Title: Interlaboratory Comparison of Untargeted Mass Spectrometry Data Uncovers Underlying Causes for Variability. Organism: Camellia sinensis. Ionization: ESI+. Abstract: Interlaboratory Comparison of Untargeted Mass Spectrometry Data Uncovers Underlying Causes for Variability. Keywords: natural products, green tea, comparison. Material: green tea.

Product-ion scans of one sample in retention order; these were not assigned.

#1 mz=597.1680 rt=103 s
303.0503 Th, 100
304.0532 Th, 18
305.0573 Th, 2

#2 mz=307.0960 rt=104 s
139.0400 Th, 100
140.0425 Th, 15
151.0353 Th, 9
163.0397 Th, 11
168.9171 Th, 9
181.0491 Th, 13
214.9486 Th, 5
230.9164 Th, 72
232.9018 Th, 6
249.8748 Th, 10

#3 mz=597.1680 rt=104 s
303.0506 Th, 100
304.0542 Th, 17
305.0560 Th, 3

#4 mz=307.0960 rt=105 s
139.0396 Th, 100
140.0433 Th, 13
181.0502 Th, 11
200.9061 Th, 7
202.0566 Th, 6
212.9063 Th, 9
228.9209 Th, 7
230.8983 Th, 8
230.9140 Th, 58
249.8704 Th, 6

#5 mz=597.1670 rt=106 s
303.0499 Th, 100
304.0531 Th, 20
305.0536 Th, 3

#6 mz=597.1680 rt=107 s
303.0504 Th, 100
304.0533 Th, 14
305.0537 Th, 3

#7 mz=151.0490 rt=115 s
72.9380 Th, 50
77.0375 Th, 7
95.0487 Th, 10
111.9682 Th, 11
111.9844 Th, 7
113.9642 Th, 100
123.0451 Th, 90
124.0513 Th, 6
125.0611 Th, 10
133.0293 Th, 49

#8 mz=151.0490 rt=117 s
70.9432 Th, 4
70.9574 Th, 4
71.9520 Th, 3
72.9376 Th, 48
111.9694 Th, 8
111.9843 Th, 3
113.9645 Th, 100
123.0452 Th, 14
124.0522 Th, 3
133.0305 Th, 11

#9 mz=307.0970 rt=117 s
139.0399 Th, 100
140.0429 Th, 9
151.0409 Th, 6
163.0398 Th, 11
169.0500 Th, 4
181.0501 Th, 11
195.0659 Th, 3
223.0592 Th, 4
230.9167 Th, 2
247.0612 Th, 2

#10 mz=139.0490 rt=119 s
67.0542 Th, 9
76.9983 Th, 15
86.0036 Th, 20
98.9613 Th, 100
98.9832 Th, 32
100.9593 Th, 18
102.0138 Th, 87
111.0440 Th, 20
115.0554 Th, 11
121.0309 Th, 21

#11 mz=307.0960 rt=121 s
123.0429 Th, 3
139.0397 Th, 100
140.0430 Th, 10
151.0408 Th, 6
163.0398 Th, 15
169.0507 Th, 6
181.0493 Th, 10
195.0652 Th, 4
223.0589 Th, 3
230.9164 Th, 8

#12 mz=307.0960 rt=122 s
139.0398 Th, 100
140.0414 Th, 11
151.0383 Th, 5
163.0396 Th, 11
169.0493 Th, 4
181.0507 Th, 11
221.9859 Th, 3
223.0589 Th, 5
230.9150 Th, 9
289.0678 Th, 3

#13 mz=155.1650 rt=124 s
72.9373 Th, 55
73.0760 Th, 46
83.0865 Th, 4
97.9949 Th, 4
107.0011 Th, 10
113.9639 Th, 100
114.9655 Th, 6
115.9674 Th, 8
116.0063 Th, 8
117.9363 Th, 4

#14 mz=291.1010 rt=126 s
123.0449 Th, 42
124.0483 Th, 5
139.0396 Th, 100
140.0432 Th, 10
147.0450 Th, 16
151.0407 Th, 4
165.0549 Th, 21
207.0655 Th, 16
249.0749 Th, 3
273.0769 Th, 3

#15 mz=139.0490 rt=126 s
60.9858 Th, 14
79.0214 Th, 15
86.0036 Th, 23
93.0338 Th, 29
98.9616 Th, 89
98.9847 Th, 44
100.9575 Th, 30
102.0136 Th, 100
111.0445 Th, 51
121.0281 Th, 34

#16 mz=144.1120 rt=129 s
71.0506 Th, 17
84.0789 Th, 43
102.0146 Th, 100
103.9532 Th, 34
103.9611 Th, 32
112.0755 Th, 82
114.9882 Th, 27
119.0493 Th, 15
123.9921 Th, 15
134.9198 Th, 29

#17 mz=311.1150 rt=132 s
139.0446 Th, 6
147.9412 Th, 4
165.9395 Th, 4
179.9330 Th, 5
194.0803 Th, 100
195.0856 Th, 19
195.9395 Th, 6
251.0100 Th, 6
251.0252 Th, 8
293.0558 Th, 4

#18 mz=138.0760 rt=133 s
69.0459 Th, 22
83.0595 Th, 31
96.9613 Th, 9
98.9613 Th, 50
98.9833 Th, 11
100.9566 Th, 12
110.0725 Th, 100
111.0539 Th, 9
111.0751 Th, 9
123.0438 Th, 29

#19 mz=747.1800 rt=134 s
127.0395 Th, 25
139.0397 Th, 37
247.0602 Th, 30
275.0549 Th, 30
287.0550 Th, 49
289.0693 Th, 100
305.0659 Th, 52
409.0904 Th, 30
425.0873 Th, 31
427.1021 Th, 29

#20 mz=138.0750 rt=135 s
69.0453 Th, 18
83.0596 Th, 29
86.0051 Th, 19
98.9617 Th, 83
98.9830 Th, 59
100.9574 Th, 26
110.0719 Th, 100
111.0464 Th, 18
122.0364 Th, 24
123.0450 Th, 24

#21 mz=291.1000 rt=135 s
91.0543 Th, 20
98.9745 Th, 15
123.0441 Th, 40
139.0393 Th, 100
140.0457 Th, 17
147.0436 Th, 26
163.0380 Th, 19
212.9385 Th, 21
214.9457 Th, 36
277.0729 Th, 24

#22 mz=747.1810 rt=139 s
123.0430 Th, 43
139.0398 Th, 44
179.0365 Th, 33
275.0558 Th, 33
287.0551 Th, 76
305.0660 Th, 100
317.0642 Th, 45
425.0865 Th, 43
426.0929 Th, 31
443.0969 Th, 47

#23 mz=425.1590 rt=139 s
139.0414 Th, 73
163.0350 Th, 60
193.0871 Th, 59
246.9941 Th, 73
259.0619 Th, 71
289.0636 Th, 59
343.9972 Th, 100
344.9950 Th, 87
367.1091 Th, 62
385.9670 Th, 58

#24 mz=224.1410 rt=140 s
79.0531 Th, 7
93.0704 Th, 29
97.9697 Th, 21
101.9500 Th, 8
119.0492 Th, 5
121.0653 Th, 23
141.9618 Th, 11
165.0558 Th, 100
166.0598 Th, 10
181.0496 Th, 7

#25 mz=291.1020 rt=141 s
123.0447 Th, 45
124.0480 Th, 4
139.0398 Th, 100
140.0427 Th, 8
147.0454 Th, 17
151.0403 Th, 3
165.0552 Th, 21
207.0656 Th, 15
249.0764 Th, 3
273.0753 Th, 3

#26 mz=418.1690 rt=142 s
139.0390 Th, 4
205.0507 Th, 16
250.1081 Th, 100
251.1125 Th, 14
262.1076 Th, 17
274.1066 Th, 7
327.0836 Th, 12
355.0774 Th, 7
400.1385 Th, 19
401.1401 Th, 5

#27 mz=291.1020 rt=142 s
123.0450 Th, 43
124.0482 Th, 4
139.0400 Th, 100
139.0745 Th, 5
140.0432 Th, 8
147.0452 Th, 16
151.0396 Th, 3
165.0555 Th, 21
207.0660 Th, 15
273.0761 Th, 3

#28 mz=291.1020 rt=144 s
123.0449 Th, 41
124.0483 Th, 4
139.0397 Th, 100
140.0435 Th, 14
141.0444 Th, 3
147.0452 Th, 16
151.0405 Th, 4
163.0405 Th, 3
165.0552 Th, 22
207.0657 Th, 15

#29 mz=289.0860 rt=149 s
123.0442 Th, 24
139.0397 Th, 100
140.0443 Th, 6
147.0438 Th, 7
163.0392 Th, 13
165.0556 Th, 14
165.0888 Th, 6
205.0483 Th, 8
207.0667 Th, 7
273.0429 Th, 5

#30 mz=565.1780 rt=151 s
379.0820 Th, 28
409.0921 Th, 71
427.1026 Th, 100
428.1055 Th, 26
481.1128 Th, 35
499.1238 Th, 37
511.1244 Th, 75
512.1273 Th, 24
529.1349 Th, 59
547.1458 Th, 43

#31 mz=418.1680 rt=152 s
139.0390 Th, 6
205.0505 Th, 16
206.0528 Th, 3
250.1084 Th, 100
251.1106 Th, 15
252.1157 Th, 2
262.1065 Th, 11
327.0924 Th, 5
400.1398 Th, 15
401.1398 Th, 2

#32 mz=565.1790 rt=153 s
379.0816 Th, 25
409.0906 Th, 72
427.1028 Th, 100
428.1053 Th, 26
481.1128 Th, 35
499.1218 Th, 32
511.1234 Th, 70
512.1268 Th, 26
529.1344 Th, 54
547.1443 Th, 35

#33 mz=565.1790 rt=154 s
409.0925 Th, 77
427.1022 Th, 97
445.1082 Th, 51
457.1098 Th, 43
469.1134 Th, 50
481.1150 Th, 57
499.1242 Th, 59
511.1239 Th, 93
529.1354 Th, 100
547.1451 Th, 60

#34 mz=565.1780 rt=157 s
379.0811 Th, 63
397.0940 Th, 81
409.0907 Th, 69
457.1122 Th, 81
469.1099 Th, 74
481.1113 Th, 62
499.1291 Th, 63
511.1220 Th, 100
529.1331 Th, 91
547.1461 Th, 87

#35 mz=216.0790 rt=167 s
132.9611 Th, 9
133.9283 Th, 9
134.9574 Th, 100
136.9306 Th, 47
139.0012 Th, 16
159.0789 Th, 10
174.0643 Th, 9
178.9451 Th, 11
189.0914 Th, 27
201.0956 Th, 17

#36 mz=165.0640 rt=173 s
84.9371 Th, 14
84.9609 Th, 30
91.0525 Th, 24
108.9621 Th, 19
113.9646 Th, 16
119.0489 Th, 33
124.9570 Th, 100
125.9565 Th, 27
126.9545 Th, 14
147.0448 Th, 71

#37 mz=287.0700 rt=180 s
123.0446 Th, 20
139.0394 Th, 100
140.0449 Th, 7
147.0442 Th, 6
151.0394 Th, 12
163.0372 Th, 13
165.0569 Th, 7
179.0722 Th, 9
196.1357 Th, 9
205.0500 Th, 13

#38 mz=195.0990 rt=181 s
72.9373 Th, 18
107.0867 Th, 11
110.0711 Th, 9
113.9641 Th, 65
133.1012 Th, 8
135.0445 Th, 12
135.1186 Th, 24
138.0665 Th, 100
161.0986 Th, 10
179.1082 Th, 30

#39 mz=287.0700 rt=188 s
123.0453 Th, 29
139.0394 Th, 100
151.0742 Th, 50
163.0739 Th, 20
165.0549 Th, 22
165.0893 Th, 71
195.0768 Th, 26
195.0993 Th, 40
227.1069 Th, 27
255.0965 Th, 26

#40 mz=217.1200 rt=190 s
83.0496 Th, 9
89.0605 Th, 5
101.0602 Th, 9
111.0449 Th, 53
127.0766 Th, 5
155.0713 Th, 100
156.0748 Th, 9
173.0817 Th, 68
174.0849 Th, 7
199.0970 Th, 6

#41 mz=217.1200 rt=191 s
111.0453 Th, 52
134.9572 Th, 13
136.9313 Th, 18
155.0714 Th, 100
156.0731 Th, 9
173.0818 Th, 58
175.0744 Th, 9
177.0915 Th, 93
189.0916 Th, 18
201.0925 Th, 9

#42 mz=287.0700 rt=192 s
139.0386 Th, 100
151.0395 Th, 16
153.0257 Th, 15
163.0361 Th, 35
163.0739 Th, 44
168.9184 Th, 34
179.0759 Th, 18
181.0485 Th, 15
207.0652 Th, 15
227.1082 Th, 21

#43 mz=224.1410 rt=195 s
79.0538 Th, 9
93.0706 Th, 35
97.9691 Th, 19
101.9508 Th, 5
121.0653 Th, 29
141.9604 Th, 13
158.9959 Th, 5
163.0735 Th, 5
165.0550 Th, 100
166.0573 Th, 11

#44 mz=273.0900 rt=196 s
123.0449 Th, 100
139.0393 Th, 36
147.0473 Th, 20
150.9513 Th, 27
153.0173 Th, 77
163.0401 Th, 19
165.9393 Th, 56
175.9216 Th, 22
193.9303 Th, 71
195.9341 Th, 60

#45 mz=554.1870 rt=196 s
153.0165 Th, 2
205.0481 Th, 5
250.1073 Th, 100
251.1113 Th, 11
262.1061 Th, 15
263.1108 Th, 3
384.1437 Th, 10
385.1384 Th, 2
385.1559 Th, 2
397.1786 Th, 2

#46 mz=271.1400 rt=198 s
72.0444 Th, 27
116.0690 Th, 29
121.0699 Th, 40
123.0431 Th, 30
147.0452 Th, 62
153.0199 Th, 100
165.9405 Th, 58
179.9366 Th, 26
195.9367 Th, 82
195.9471 Th, 30

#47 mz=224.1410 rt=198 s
58.0661 Th, 5
79.0543 Th, 6
93.0702 Th, 34
97.9704 Th, 14
101.9507 Th, 9
121.0666 Th, 22
141.9605 Th, 9
158.9990 Th, 5
165.0554 Th, 100
166.0575 Th, 7

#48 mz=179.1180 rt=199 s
97.9694 Th, 85
98.9622 Th, 33
105.0702 Th, 22
107.0867 Th, 52
121.0647 Th, 14
133.1017 Th, 100
134.1041 Th, 16
139.0032 Th, 13
141.9600 Th, 39
161.0970 Th, 42

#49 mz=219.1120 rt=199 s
118.9201 Th, 16
119.0505 Th, 35
134.9554 Th, 70
136.9321 Th, 100
163.0387 Th, 37
177.0895 Th, 22
178.1205 Th, 39
178.1293 Th, 21
178.9467 Th, 42
189.0915 Th, 18

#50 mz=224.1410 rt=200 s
93.0704 Th, 38
97.9692 Th, 17
101.9487 Th, 11
119.0487 Th, 8
121.0652 Th, 30
141.9594 Th, 11
165.0553 Th, 100
166.0596 Th, 9
167.0702 Th, 15
177.0559 Th, 10

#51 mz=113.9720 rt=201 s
51.0225 Th, 19
59.9602 Th, 15
72.9374 Th, 36
77.0399 Th, 100
81.0440 Th, 32
83.9950 Th, 15
91.0562 Th, 32
95.0482 Th, 12
97.0267 Th, 15
107.9531 Th, 12

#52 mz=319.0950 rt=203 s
123.0454 Th, 16
139.0403 Th, 3
147.0457 Th, 16
165.0211 Th, 4
165.0547 Th, 18
167.0344 Th, 100
168.0379 Th, 12
179.0348 Th, 4
284.2040 Th, 5
302.2105 Th, 4

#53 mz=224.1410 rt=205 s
79.0546 Th, 9
93.0704 Th, 30
97.9700 Th, 18
101.9499 Th, 11
119.0490 Th, 6
121.0660 Th, 32
141.9600 Th, 11
165.0559 Th, 100
166.0564 Th, 13
182.9595 Th, 4

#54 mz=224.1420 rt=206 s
79.0545 Th, 8
93.0705 Th, 39
97.9687 Th, 15
101.9499 Th, 11
121.0658 Th, 34
122.0679 Th, 3
137.9641 Th, 3
141.9603 Th, 8
165.0552 Th, 100
166.0576 Th, 9

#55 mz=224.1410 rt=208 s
60.0811 Th, 4
79.0546 Th, 9
93.0705 Th, 33
97.9692 Th, 17
101.9501 Th, 8
119.0500 Th, 7
121.0660 Th, 22
141.9594 Th, 7
165.0557 Th, 100
166.0589 Th, 8

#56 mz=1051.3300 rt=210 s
145.0504 Th, 8
147.0449 Th, 36
279.0880 Th, 10
291.0861 Th, 8
303.0505 Th, 41
304.0532 Th, 7
309.0976 Th, 100
310.1011 Th, 17
441.1384 Th, 16
455.1526 Th, 5

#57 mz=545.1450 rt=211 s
147.0451 Th, 100
148.0490 Th, 14
319.0748 Th, 25
325.9903 Th, 7
329.0562 Th, 10
347.0654 Th, 41
394.1029 Th, 23
464.0268 Th, 9
491.1082 Th, 50
492.1241 Th, 7

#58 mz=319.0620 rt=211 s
71.0830 Th, 69
139.0374 Th, 65
147.0484 Th, 61
151.0402 Th, 87
162.0638 Th, 66
163.0379 Th, 59
167.0385 Th, 100
182.0062 Th, 66
263.0510 Th, 65
283.1317 Th, 63

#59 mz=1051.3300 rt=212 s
145.0503 Th, 13
147.0446 Th, 38
165.0557 Th, 5
279.0874 Th, 7
291.0872 Th, 7
303.0508 Th, 41
304.0535 Th, 6
309.0964 Th, 100
310.0990 Th, 14
441.1357 Th, 13

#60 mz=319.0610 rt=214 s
139.0359 Th, 42
147.0443 Th, 41
153.0164 Th, 79
167.0366 Th, 100
224.0229 Th, 42
245.0455 Th, 82
248.0533 Th, 41
257.0822 Th, 80
266.0902 Th, 81
275.0916 Th, 58

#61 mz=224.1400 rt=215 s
79.0549 Th, 9
93.0705 Th, 45
97.9684 Th, 9
101.9518 Th, 11
121.0661 Th, 32
122.0684 Th, 5
141.9599 Th, 5
165.0558 Th, 100
166.0596 Th, 14
182.9599 Th, 4

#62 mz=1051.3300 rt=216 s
145.0507 Th, 11
147.0453 Th, 82
279.0873 Th, 16
291.0856 Th, 8
303.0503 Th, 90
304.0542 Th, 14
309.0973 Th, 100
310.1009 Th, 19
441.1397 Th, 12
455.1550 Th, 8

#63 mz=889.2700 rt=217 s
85.0289 Th, 6
129.0555 Th, 8
147.0453 Th, 69
279.0889 Th, 10
291.0873 Th, 13
303.0504 Th, 56
304.0534 Th, 8
309.0974 Th, 100
310.0998 Th, 17
441.1403 Th, 11

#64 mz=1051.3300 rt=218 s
145.0482 Th, 7
147.0453 Th, 64
279.0834 Th, 12
303.0479 Th, 39
304.0531 Th, 8
309.0959 Th, 100
309.1276 Th, 7
310.1003 Th, 18
419.1276 Th, 8
455.1561 Th, 6

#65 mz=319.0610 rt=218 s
139.0413 Th, 51
147.0441 Th, 52
151.0398 Th, 68
173.9563 Th, 38
178.0283 Th, 44
195.0280 Th, 44
259.0831 Th, 100
263.1228 Th, 61
302.1806 Th, 38
302.2165 Th, 52

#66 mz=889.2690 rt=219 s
129.0550 Th, 10
147.0449 Th, 94
148.0465 Th, 9
279.0893 Th, 7
291.0879 Th, 19
303.0497 Th, 62
304.0507 Th, 13
309.0965 Th, 100
310.1028 Th, 20
441.1425 Th, 15

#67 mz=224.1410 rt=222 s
58.0655 Th, 5
79.0555 Th, 9
93.0711 Th, 35
97.9695 Th, 13
101.9506 Th, 13
119.0485 Th, 5
121.0653 Th, 34
141.9614 Th, 6
165.0558 Th, 100
166.0599 Th, 9

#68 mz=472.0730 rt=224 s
139.0407 Th, 6
147.0442 Th, 5
304.0105 Th, 100
305.0137 Th, 21
306.0078 Th, 13
316.0093 Th, 29
317.0145 Th, 9
318.0061 Th, 3
335.0981 Th, 4
454.0439 Th, 5

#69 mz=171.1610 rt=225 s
72.0445 Th, 55
73.0472 Th, 3
83.0858 Th, 19
89.0714 Th, 100
89.9409 Th, 17
90.0747 Th, 6
96.9611 Th, 7
112.9567 Th, 23
128.9518 Th, 4
130.9665 Th, 19

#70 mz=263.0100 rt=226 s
81.0722 Th, 3
127.0082 Th, 7
158.9789 Th, 100
159.9805 Th, 9
160.9701 Th, 3
160.9842 Th, 4
179.9606 Th, 9
191.1063 Th, 3
199.0513 Th, 12
244.1022 Th, 3

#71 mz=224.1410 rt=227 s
58.0662 Th, 6
79.0549 Th, 7
91.0552 Th, 6
93.0702 Th, 34
97.9697 Th, 17
101.9511 Th, 20
121.0658 Th, 26
141.9594 Th, 8
165.0552 Th, 100
166.0591 Th, 10

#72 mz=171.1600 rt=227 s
71.9294 Th, 15
72.0442 Th, 32
89.0719 Th, 39
89.9404 Th, 100
96.9615 Th, 36
112.9566 Th, 99
113.9633 Th, 10
128.9514 Th, 17
130.9672 Th, 84
131.9687 Th, 7

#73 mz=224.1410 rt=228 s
58.0644 Th, 4
79.0545 Th, 12
93.0703 Th, 28
97.9700 Th, 15
101.9503 Th, 16
119.0511 Th, 4
121.0654 Th, 29
141.9596 Th, 10
165.0558 Th, 100
166.0594 Th, 10

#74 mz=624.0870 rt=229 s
287.0558 Th, 6
304.0097 Th, 100
305.0120 Th, 17
306.0068 Th, 13
316.0095 Th, 27
317.0120 Th, 6
436.0300 Th, 6
454.0407 Th, 36
455.0422 Th, 9
456.0400 Th, 5

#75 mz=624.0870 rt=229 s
287.0559 Th, 7
304.0105 Th, 100
305.0135 Th, 17
306.0074 Th, 11
316.0106 Th, 21
317.0111 Th, 5
436.0301 Th, 6
454.0411 Th, 32
455.0440 Th, 8
456.0396 Th, 4

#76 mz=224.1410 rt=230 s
79.0545 Th, 6
93.0704 Th, 36
97.9693 Th, 13
101.9493 Th, 12
113.9634 Th, 3
119.0493 Th, 4
121.0655 Th, 32
141.9589 Th, 6
165.0552 Th, 100
166.0571 Th, 8

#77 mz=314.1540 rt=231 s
121.0657 Th, 13
145.0292 Th, 7
177.0554 Th, 100
178.0581 Th, 12

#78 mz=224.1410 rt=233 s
79.0550 Th, 6
93.0706 Th, 30
97.9691 Th, 17
101.9464 Th, 8
101.9544 Th, 6
121.0657 Th, 27
141.9596 Th, 11
163.0711 Th, 13
165.0564 Th, 100
166.0569 Th, 10

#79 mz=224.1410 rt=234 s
79.0560 Th, 9
93.0708 Th, 33
97.9691 Th, 15
101.9514 Th, 13
119.0500 Th, 4
121.0655 Th, 35
141.9603 Th, 9
163.0732 Th, 9
165.0561 Th, 100
166.0591 Th, 12

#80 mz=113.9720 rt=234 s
58.0667 Th, 25
59.0668 Th, 12
72.0457 Th, 100
77.0362 Th, 43
83.9117 Th, 12
88.0800 Th, 10
89.0360 Th, 16
91.0009 Th, 9
91.0555 Th, 18
96.0834 Th, 11

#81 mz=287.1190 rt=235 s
123.0454 Th, 28
135.0868 Th, 21
139.0405 Th, 100
151.0399 Th, 27
163.0403 Th, 37
165.9090 Th, 19
208.7887 Th, 24
229.0519 Th, 21
240.1856 Th, 21
249.0486 Th, 24

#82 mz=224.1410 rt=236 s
79.0545 Th, 7
93.0705 Th, 30
97.9687 Th, 14
101.9500 Th, 15
119.0513 Th, 4
121.0654 Th, 26
122.0698 Th, 4
141.9589 Th, 7
165.0556 Th, 100
166.0584 Th, 12

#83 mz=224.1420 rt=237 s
79.0554 Th, 10
91.0574 Th, 4
93.0704 Th, 28
97.9699 Th, 16
101.9502 Th, 16
121.0654 Th, 26
141.9588 Th, 9
165.0552 Th, 100
166.0581 Th, 8
182.9618 Th, 4

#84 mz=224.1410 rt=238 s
60.0811 Th, 5
79.0543 Th, 11
93.0704 Th, 35
97.9687 Th, 18
101.9502 Th, 16
119.0500 Th, 7
121.0652 Th, 29
141.9582 Th, 7
165.0549 Th, 100
166.0574 Th, 11

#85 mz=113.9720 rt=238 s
58.0652 Th, 100
59.0731 Th, 35
63.0237 Th, 17
71.0293 Th, 25
72.9363 Th, 27
72.9971 Th, 25
77.0400 Th, 83
91.9287 Th, 13
95.0545 Th, 25
96.0811 Th, 13

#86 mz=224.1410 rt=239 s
79.0558 Th, 9
93.0704 Th, 33
97.9684 Th, 15
101.9510 Th, 17
121.0653 Th, 32
137.9656 Th, 4
141.9586 Th, 5
165.0559 Th, 100
166.0570 Th, 7
182.9662 Th, 4

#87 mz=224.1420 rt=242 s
79.0508 Th, 5
93.0715 Th, 32
97.9696 Th, 12
101.9513 Th, 13
119.0496 Th, 6
121.0664 Th, 35
122.0677 Th, 6
141.9603 Th, 9
165.0548 Th, 100
166.0586 Th, 11

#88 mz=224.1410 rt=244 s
79.0545 Th, 8
91.0562 Th, 4
93.0714 Th, 28
97.9709 Th, 6
101.9507 Th, 10
119.0471 Th, 6
121.0660 Th, 23
138.9696 Th, 3
165.0554 Th, 100
166.0592 Th, 11

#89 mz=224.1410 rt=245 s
58.0641 Th, 4
79.0552 Th, 8
93.0704 Th, 30
94.0727 Th, 3
97.9699 Th, 5
101.9513 Th, 19
121.0664 Th, 33
122.0670 Th, 3
165.0550 Th, 100
166.0583 Th, 15

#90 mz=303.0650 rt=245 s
137.0246 Th, 100
138.0284 Th, 26
139.0408 Th, 78
195.0216 Th, 18
207.9855 Th, 43
219.0748 Th, 39
257.0361 Th, 24
261.9983 Th, 88
271.0317 Th, 45
276.0190 Th, 42

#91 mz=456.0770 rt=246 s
123.0447 Th, 3
304.0099 Th, 100
305.0129 Th, 20
306.0074 Th, 11
316.0101 Th, 31
317.0126 Th, 5
318.0083 Th, 4
438.0465 Th, 4

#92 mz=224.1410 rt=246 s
79.0553 Th, 7
91.0517 Th, 3
93.0707 Th, 32
97.9693 Th, 8
101.9501 Th, 13
121.0660 Th, 21
122.0691 Th, 3
141.9592 Th, 3
165.0548 Th, 100
166.0600 Th, 10

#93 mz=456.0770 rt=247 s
123.0447 Th, 4
139.0403 Th, 5
304.0099 Th, 100
305.0127 Th, 19
306.0059 Th, 14
316.0093 Th, 35
317.0097 Th, 5
318.0113 Th, 3
438.0472 Th, 4

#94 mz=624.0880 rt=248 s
167.9935 Th, 18
287.0544 Th, 16
334.0213 Th, 61
335.0268 Th, 12
454.0417 Th, 100
455.0445 Th, 27
456.0384 Th, 13
472.0525 Th, 13
486.0302 Th, 79
487.0341 Th, 19

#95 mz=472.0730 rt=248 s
139.0398 Th, 18
167.9958 Th, 6
179.0342 Th, 4
304.0105 Th, 100
305.0106 Th, 11
306.0047 Th, 11
316.0097 Th, 77
317.0140 Th, 17
318.0049 Th, 8
454.0426 Th, 8

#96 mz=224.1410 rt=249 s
58.0635 Th, 3
79.0543 Th, 8
93.0703 Th, 31
97.9695 Th, 7
101.9495 Th, 9
119.0495 Th, 4
121.0661 Th, 27
141.9589 Th, 5
165.0551 Th, 100
166.0585 Th, 10

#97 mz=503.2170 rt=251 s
85.0277 Th, 7
127.0405 Th, 6
145.0556 Th, 7
255.2108 Th, 5
263.0604 Th, 14
399.1667 Th, 13
422.1697 Th, 100
422.6743 Th, 35
423.1736 Th, 10
424.1660 Th, 4

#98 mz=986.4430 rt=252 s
453.3360 Th, 100
454.3393 Th, 37
471.3490 Th, 8
615.3900 Th, 82
616.3928 Th, 52
617.3878 Th, 12
647.3829 Th, 21
648.3867 Th, 10
809.4290 Th, 22
810.4341 Th, 13

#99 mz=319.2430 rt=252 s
165.1273 Th, 15
191.1432 Th, 12
255.2115 Th, 58
256.2132 Th, 11
259.2040 Th, 10
273.2216 Th, 100
274.2253 Th, 19
283.2058 Th, 21
301.2159 Th, 60
302.2198 Th, 17

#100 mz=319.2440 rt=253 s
109.1023 Th, 10
165.1289 Th, 14
191.1424 Th, 11
255.2113 Th, 59
256.2130 Th, 11
273.2215 Th, 100
274.2249 Th, 21
283.2055 Th, 16
301.2173 Th, 63
302.2186 Th, 13
